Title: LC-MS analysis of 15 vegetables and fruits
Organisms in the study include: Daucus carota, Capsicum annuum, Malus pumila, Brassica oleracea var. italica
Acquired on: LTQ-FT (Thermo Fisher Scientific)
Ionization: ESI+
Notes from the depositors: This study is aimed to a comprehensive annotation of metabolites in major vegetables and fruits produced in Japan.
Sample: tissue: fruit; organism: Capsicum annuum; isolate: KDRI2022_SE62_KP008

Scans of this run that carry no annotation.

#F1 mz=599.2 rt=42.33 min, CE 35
1) (563.1,100)
2) (581.0,83)
3) (461.1,18)
4) (527.1,11)
5) (545.2,10)
6) (479.0,8)
7) (515.1,5)
8) (485.2,5)

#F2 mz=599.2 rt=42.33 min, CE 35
1) (564.1,100)
2) (582.0,84)
3) (462.2,15)
4) (546.1,10)
5) (479.9,9)
6) (528.1,9)
7) (516.1,6)
8) (486.1,5)
9) (461.2,4)
10) (547.3,2)
11) (589.7,2)
12) (420.1,2)
13) (590.7,2)

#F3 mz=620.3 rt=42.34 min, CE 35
1) (450.3,100)
2) (458.3,94)
3) (468.2,62)
4) (432.2,45)
5) (288.1,9)
6) (306.1,8)
7) (603.3,6)
8) (602.3,5)
9) (408.1,4)
10) (372.2,3)
11) (378.1,3)
12) (270.2,2)
13) (414.3,2)
14) (252.3,2)

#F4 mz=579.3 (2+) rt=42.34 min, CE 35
1) (561.1,100)
2) (556.7,39)
3) (417.1,28)
4) (561.9,24)
5) (543.1,18)
6) (513.1,16)
7) (457.1,15)
8) (977.4,12)
9) (547.8,11)
10) (459.2,10)
11) (570.9,9)
12) (373.2,8)
13) (360.3,8)
14) (701.3,7)

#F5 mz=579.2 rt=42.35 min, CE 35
1) (561.1,100)
2) (556.7,30)
3) (417.1,27)
4) (543.1,22)
5) (457.1,20)
6) (513.1,19)
7) (547.8,17)
8) (561.8,14)
9) (459.1,10)
10) (373.1,8)
11) (525.2,7)
12) (360.3,7)
13) (570.6,7)
14) (488.9,6)

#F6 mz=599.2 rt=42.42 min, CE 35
1) (563.1,100)
2) (581.1,90)
3) (461.1,21)
4) (545.2,11)
5) (527.2,11)
6) (479.1,9)
7) (515.1,6)
8) (485.2,5)
9) (419.2,2)
10) (431.2,2)

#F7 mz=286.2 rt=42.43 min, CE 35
1) (227.1,100)
2) (165.0,8)
3) (268.0,5)
4) (182.0,3)
5) (197.0,2)
6) (250.1,2)

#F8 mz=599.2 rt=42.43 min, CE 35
1) (564.1,100)
2) (582.0,87)
3) (462.1,15)
4) (528.2,11)
5) (546.2,8)
6) (480.1,7)
7) (516.1,7)
8) (486.2,7)
9) (461.3,3)
10) (545.4,2)

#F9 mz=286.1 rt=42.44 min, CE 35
1) (227.0,100)
2) (165.0,8)
3) (268.0,6)
4) (196.9,3)
5) (182.2,3)
6) (181.0,2)
7) (164.0,2)
8) (250.0,2)

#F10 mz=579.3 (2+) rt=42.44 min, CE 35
1) (561.1,100)
2) (417.1,22)
3) (557.0,21)
4) (543.2,17)
5) (457.2,16)
6) (513.1,14)
7) (570.7,9)
8) (556.3,8)
9) (459.1,8)
10) (547.7,8)
11) (562.0,7)
12) (373.1,7)
13) (977.4,6)
14) (483.2,6)

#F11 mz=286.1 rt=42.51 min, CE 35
1) (227.0,100)
2) (165.0,29)
3) (268.1,24)
4) (181.0,9)
5) (182.1,9)
6) (110.8,9)
7) (197.1,9)
8) (200.1,8)
9) (250.0,8)
10) (164.1,7)
11) (240.0,7)
12) (222.0,6)
13) (121.9,4)
14) (226.0,4)

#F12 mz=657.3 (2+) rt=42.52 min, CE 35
1) (640.0,100)
2) (798.2,89)
3) (516.3,84)
4) (639.3,76)
5) (648.6,50)
6) (635.1,50)
7) (758.4,49)
8) (1018.4,31)
9) (799.4,29)
10) (633.5,20)
11) (631.0,20)
12) (498.4,20)
13) (517.5,19)
14) (429.4,18)

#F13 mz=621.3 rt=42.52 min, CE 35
1) (450.2,100)
2) (458.3,66)
3) (451.2,51)
4) (432.2,50)
5) (459.4,48)
6) (433.2,30)
7) (603.4,19)
8) (468.3,13)
9) (288.2,13)
10) (602.4,11)
11) (469.3,9)
12) (270.1,5)
13) (289.2,4)
14) (466.3,3)

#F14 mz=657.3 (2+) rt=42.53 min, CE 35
1) (639.6,100)
2) (798.2,60)
3) (516.3,49)
4) (648.6,42)
5) (635.0,33)
6) (758.3,27)
7) (799.3,25)
8) (640.4,24)
9) (857.4,18)
10) (1018.3,16)
11) (498.3,15)
12) (631.0,14)
13) (567.1,12)
14) (556.1,12)

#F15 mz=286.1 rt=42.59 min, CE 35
1) (227.1,100)
2) (164.9,90)
3) (268.0,71)
4) (196.9,31)
5) (182.0,30)
6) (250.0,28)
7) (181.0,26)
8) (110.9,23)
9) (164.0,23)
10) (200.1,22)
11) (240.1,22)
12) (222.1,17)
13) (226.1,16)
14) (121.9,16)

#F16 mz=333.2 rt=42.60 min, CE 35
1) (291.1,100)
2) (284.1,51)
3) (316.1,13)
4) (301.2,8)
5) (302.1,6)
6) (259.2,3)

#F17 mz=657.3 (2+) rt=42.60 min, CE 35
1) (639.6,100)
2) (798.2,66)
3) (516.3,44)
4) (634.8,30)
5) (758.4,27)
6) (648.3,21)
7) (1018.4,16)
8) (857.4,15)
9) (799.3,15)
10) (630.7,14)
11) (635.5,13)
12) (498.3,10)
13) (613.4,10)
14) (648.9,10)

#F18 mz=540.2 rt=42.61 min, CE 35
1) (481.2,100)
2) (522.4,89)
3) (325.2,82)
4) (227.2,56)
5) (531.3,51)
6) (449.8,35)
7) (378.2,35)
8) (389.3,35)
9) (165.1,25)
10) (468.3,21)
11) (524.2,18)
12) (307.3,17)
13) (163.1,17)
14) (359.2,16)

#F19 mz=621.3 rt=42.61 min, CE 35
1) (450.2,100)
2) (451.2,78)
3) (459.3,61)
4) (458.3,60)
5) (432.2,50)
6) (433.2,39)
7) (603.4,20)
8) (468.3,15)
9) (469.3,12)
10) (288.1,12)
11) (602.3,9)
12) (289.3,6)
13) (270.1,5)
14) (252.2,4)

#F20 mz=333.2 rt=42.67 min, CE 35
1) (291.1,100)
2) (284.1,54)
3) (316.1,13)
4) (302.1,8)
5) (301.2,7)
6) (259.1,3)

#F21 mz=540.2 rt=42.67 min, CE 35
1) (481.1,100)
2) (325.2,65)
3) (378.3,37)
4) (227.1,34)
5) (381.3,33)
6) (504.6,33)
7) (175.1,25)
8) (521.9,18)
9) (259.3,17)
10) (342.9,16)
11) (292.4,14)
12) (390.3,13)
13) (162.8,12)
14) (208.9,12)

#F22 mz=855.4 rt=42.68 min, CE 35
1) (693.5,100)
2) (571.3,77)
3) (746.0,55)
4) (429.2,53)
5) (801.7,50)
6) (766.7,49)
7) (734.5,47)
8) (439.5,39)
9) (709.3,38)
10) (484.6,36)
11) (595.3,35)
12) (697.7,34)
13) (837.4,32)
14) (811.4,29)

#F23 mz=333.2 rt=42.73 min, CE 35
1) (291.1,100)
2) (284.1,53)
3) (316.1,14)
4) (302.0,8)
5) (301.1,8)
6) (259.2,2)

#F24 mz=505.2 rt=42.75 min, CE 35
1) (343.1,100)
2) (487.3,73)
3) (325.2,61)
4) (469.1,33)
5) (330.3,32)
6) (451.0,26)
7) (342.2,26)
8) (367.2,26)
9) (163.0,17)
10) (175.0,17)
11) (488.6,16)
12) (460.3,15)
13) (461.6,14)
14) (484.2,14)

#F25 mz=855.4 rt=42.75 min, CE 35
1) (816.1,100)
2) (837.5,100)
3) (844.3,91)
4) (756.2,75)
5) (828.6,64)
6) (822.3,63)
7) (834.0,58)
8) (818.8,56)
9) (755.6,56)
10) (585.7,55)
11) (801.1,54)
12) (571.2,52)
13) (538.8,49)
14) (662.6,49)

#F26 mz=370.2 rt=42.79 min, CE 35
1) (163.0,100)
2) (106.9,2)

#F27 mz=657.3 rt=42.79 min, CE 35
1) (333.2,100)
2) (639.6,21)
3) (516.2,8)
4) (613.2,6)
5) (648.2,5)
6) (259.1,5)
7) (517.3,5)
8) (291.2,5)
9) (528.1,4)
10) (567.0,4)
11) (631.4,4)
12) (261.2,4)
13) (284.2,4)
14) (649.0,3)

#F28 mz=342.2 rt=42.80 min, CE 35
1) (163.0,100)
2) (324.6,23)
3) (323.4,3)
4) (106.9,3)

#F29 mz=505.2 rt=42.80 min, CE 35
1) (487.2,100)
2) (494.8,84)
3) (343.2,69)
4) (325.3,53)
5) (496.2,36)
6) (334.4,36)
7) (265.3,30)
8) (380.9,28)
9) (472.5,28)
10) (341.6,25)
11) (309.4,24)
12) (409.2,24)
13) (459.1,24)
14) (299.3,23)

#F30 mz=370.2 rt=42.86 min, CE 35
1) (163.0,100)
2) (106.9,3)

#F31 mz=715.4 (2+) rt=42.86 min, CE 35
1) (641.7,100)
2) (1282.3,88)
3) (632.7,66)
4) (1183.3,65)
5) (902.4,56)
6) (744.2,51)
7) (585.4,48)
8) (686.3,46)
9) (827.1,45)
10) (623.7,36)
11) (845.1,32)
12) (656.9,30)
13) (528.2,28)
14) (1165.3,21)

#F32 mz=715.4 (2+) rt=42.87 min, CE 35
1) (641.7,100)
2) (1282.5,86)
3) (632.6,61)
4) (686.4,60)
5) (744.2,56)
6) (1183.4,54)
7) (827.2,45)
8) (585.3,43)
9) (845.2,42)
10) (697.2,33)
11) (657.1,29)
12) (623.7,29)
13) (902.4,27)
14) (773.3,24)

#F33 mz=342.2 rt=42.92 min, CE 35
1) (163.0,100)
2) (324.7,19)
3) (106.9,3)
4) (323.6,2)

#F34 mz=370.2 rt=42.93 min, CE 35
1) (163.1,100)
2) (107.0,3)

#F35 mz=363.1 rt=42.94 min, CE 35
1) (344.9,100)
2) (299.3,63)
3) (345.6,62)
4) (201.0,57)
5) (303.0,50)
6) (326.5,48)
7) (269.3,45)
8) (247.0,40)
9) (157.0,39)
10) (331.0,39)
11) (353.4,39)
12) (242.3,36)
13) (301.0,35)
14) (256.9,34)

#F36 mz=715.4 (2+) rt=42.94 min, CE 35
1) (1282.2,100)
2) (641.6,90)
3) (1183.4,83)
4) (744.0,68)
5) (686.4,56)
6) (697.3,44)
7) (632.7,41)
8) (585.2,38)
9) (845.1,34)
10) (827.2,32)
11) (528.1,31)
12) (902.4,23)
13) (657.0,22)
14) (623.6,21)

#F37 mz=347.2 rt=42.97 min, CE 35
1) (185.0,100)
2) (329.2,6)

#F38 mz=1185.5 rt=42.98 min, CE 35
1) (1163.6,100)
2) (1124.6,68)
3) (1132.6,61)
4) (1160.1,43)
5) (1083.3,30)
6) (1085.6,29)
7) (829.6,24)
8) (561.1,16)
9) (875.7,13)
10) (1154.5,13)
11) (1161.3,12)
12) (681.3,11)
13) (748.5,10)
14) (413.2,9)

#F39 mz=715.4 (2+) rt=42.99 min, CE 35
1) (1282.2,100)
2) (641.7,60)
3) (686.5,59)
4) (1183.0,43)
5) (632.7,37)
6) (744.3,33)
7) (697.3,32)
8) (845.1,31)
9) (585.2,27)
10) (1183.7,27)
11) (827.2,26)
12) (528.2,24)
13) (657.0,21)
14) (794.9,19)

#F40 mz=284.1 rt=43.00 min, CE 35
1) (266.0,100)
2) (238.0,27)
3) (220.1,20)
4) (224.1,11)
5) (186.0,8)
6) (212.1,7)
7) (162.0,7)
8) (248.1,4)
9) (180.1,4)
10) (204.0,3)
11) (179.0,3)
12) (151.0,3)
13) (267.1,2)
14) (120.0,2)

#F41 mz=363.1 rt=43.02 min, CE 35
1) (345.2,100)
2) (344.1,61)
3) (354.0,34)
4) (260.2,29)
5) (241.9,27)
6) (348.4,25)
7) (327.1,23)
8) (200.9,21)
9) (317.1,21)
10) (346.4,21)
11) (300.0,20)
12) (302.3,20)
13) (334.9,18)
14) (299.1,17)

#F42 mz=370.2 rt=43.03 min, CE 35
1) (163.0,100)
2) (163.9,86)
3) (353.2,65)
4) (361.8,8)
5) (327.0,6)
6) (176.8,5)
7) (343.3,5)
8) (133.0,4)
9) (354.3,4)
10) (106.9,3)
11) (283.2,3)
12) (209.0,3)
13) (265.2,3)
14) (311.3,3)

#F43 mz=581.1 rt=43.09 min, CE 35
1) (287.0,100)
2) (449.1,41)
3) (419.2,4)

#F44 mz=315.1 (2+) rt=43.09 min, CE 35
1) (372.0,100)
2) (270.6,38)
3) (132.9,20)
4) (306.3,17)
5) (150.9,16)
6) (108.9,16)
7) (129.8,10)
8) (500.1,8)
9) (254.6,7)
10) (373.0,5)
11) (322.1,5)
12) (277.6,5)
13) (297.2,4)
14) (339.2,4)

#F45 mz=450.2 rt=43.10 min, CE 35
1) (432.3,100)
2) (293.3,51)
3) (288.1,30)
4) (414.3,30)
5) (275.3,24)
6) (397.3,17)
7) (309.3,15)
8) (369.3,14)
9) (351.3,11)
10) (379.3,10)
11) (329.1,8)
12) (404.1,8)
13) (341.0,7)
14) (387.1,7)

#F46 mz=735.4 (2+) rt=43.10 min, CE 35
1) (672.3,100)
2) (798.2,90)
3) (718.0,62)
4) (717.3,44)
5) (799.4,42)
6) (914.4,38)
7) (673.4,27)
8) (726.5,26)
9) (1013.5,24)
10) (657.9,23)
11) (657.3,20)
12) (1214.4,19)
13) (585.3,18)
14) (1215.4,18)

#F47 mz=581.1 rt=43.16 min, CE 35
1) (287.1,100)
2) (449.0,43)
3) (419.2,3)

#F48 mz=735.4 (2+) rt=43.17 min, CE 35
1) (672.3,100)
2) (798.2,98)
3) (717.3,61)
4) (657.5,41)
5) (914.4,40)
6) (717.9,34)
7) (799.4,30)
8) (1013.5,27)
9) (1214.5,23)
10) (585.4,19)
11) (654.3,18)
12) (673.4,17)
13) (645.0,15)
14) (1174.5,13)

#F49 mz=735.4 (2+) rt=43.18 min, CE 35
1) (672.4,100)
2) (798.3,93)
3) (717.6,93)
4) (914.4,44)
5) (657.6,43)
6) (799.3,34)
7) (1013.5,29)
8) (673.4,28)
9) (1214.4,26)
10) (654.3,19)
11) (556.1,17)
12) (718.5,17)
13) (585.4,16)
14) (726.6,15)

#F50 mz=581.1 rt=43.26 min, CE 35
1) (287.0,100)
2) (449.0,40)
3) (419.1,3)

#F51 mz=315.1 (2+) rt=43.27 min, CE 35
1) (372.0,100)
2) (270.5,93)
3) (306.3,27)
4) (132.9,20)
5) (150.9,18)
6) (130.0,15)
7) (271.3,13)
8) (109.0,13)
9) (500.1,11)
10) (308.2,10)
11) (322.1,10)
12) (339.1,9)
13) (554.3,5)
14) (202.1,5)

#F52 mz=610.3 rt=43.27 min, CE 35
1) (330.2,100)
2) (426.1,15)
3) (245.1,14)
4) (312.2,10)
5) (592.3,6)
6) (294.2,4)
7) (282.2,4)
8) (281.1,2)

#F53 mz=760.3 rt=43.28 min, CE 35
1) (742.6,100)
2) (419.1,93)
3) (580.9,92)
4) (580.1,81)
5) (383.0,71)
6) (400.8,61)
7) (723.5,39)
8) (687.1,31)
9) (700.1,30)
10) (707.2,30)
11) (418.4,29)
12) (661.2,28)
13) (735.4,28)
14) (410.6,25)

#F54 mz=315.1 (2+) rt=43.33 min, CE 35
1) (270.6,100)
2) (372.1,99)
3) (306.3,28)
4) (129.9,20)
5) (133.0,19)
6) (151.0,17)
7) (308.1,13)
8) (108.9,12)
9) (500.1,12)
10) (339.1,10)
11) (322.1,8)
12) (373.1,6)
13) (202.0,5)
14) (554.2,4)

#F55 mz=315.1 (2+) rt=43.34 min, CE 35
1) (270.6,100)
2) (372.0,83)
3) (306.3,26)
4) (133.0,19)
5) (151.0,16)
6) (130.0,15)
7) (109.0,13)
8) (373.0,11)
9) (322.2,10)
10) (500.1,9)
11) (308.1,9)
12) (271.6,8)
13) (339.1,7)
14) (254.6,5)

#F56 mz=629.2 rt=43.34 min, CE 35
1) (500.1,100)
2) (322.1,43)
3) (611.2,17)
4) (554.2,4)

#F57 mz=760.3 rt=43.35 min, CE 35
1) (580.5,100)
2) (400.8,94)
3) (667.0,82)
4) (699.8,77)
5) (742.8,71)
6) (383.3,67)
7) (747.2,53)
8) (615.5,40)
9) (419.1,36)
10) (701.4,36)
11) (742.0,34)
12) (732.6,33)
13) (568.9,31)
14) (428.6,29)

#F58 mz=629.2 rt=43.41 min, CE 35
1) (500.1,100)
2) (322.1,42)
3) (611.3,16)
4) (554.2,4)

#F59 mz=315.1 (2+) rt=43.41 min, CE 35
1) (270.6,100)
2) (372.0,72)
3) (306.4,28)
4) (133.0,18)
5) (129.9,17)
6) (150.9,14)
7) (373.1,11)
8) (109.0,10)
9) (308.2,10)
10) (500.1,8)
11) (322.0,8)
12) (339.1,8)
13) (271.6,6)
14) (277.6,5)

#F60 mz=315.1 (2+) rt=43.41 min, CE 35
1) (271.2,100)
2) (374.0,34)
3) (372.1,33)
4) (373.0,29)
5) (151.0,14)
6) (307.2,14)
7) (133.0,14)
8) (129.9,14)
9) (306.5,12)
10) (108.9,10)
11) (272.3,8)
12) (278.2,7)
13) (308.1,5)
14) (134.0,5)
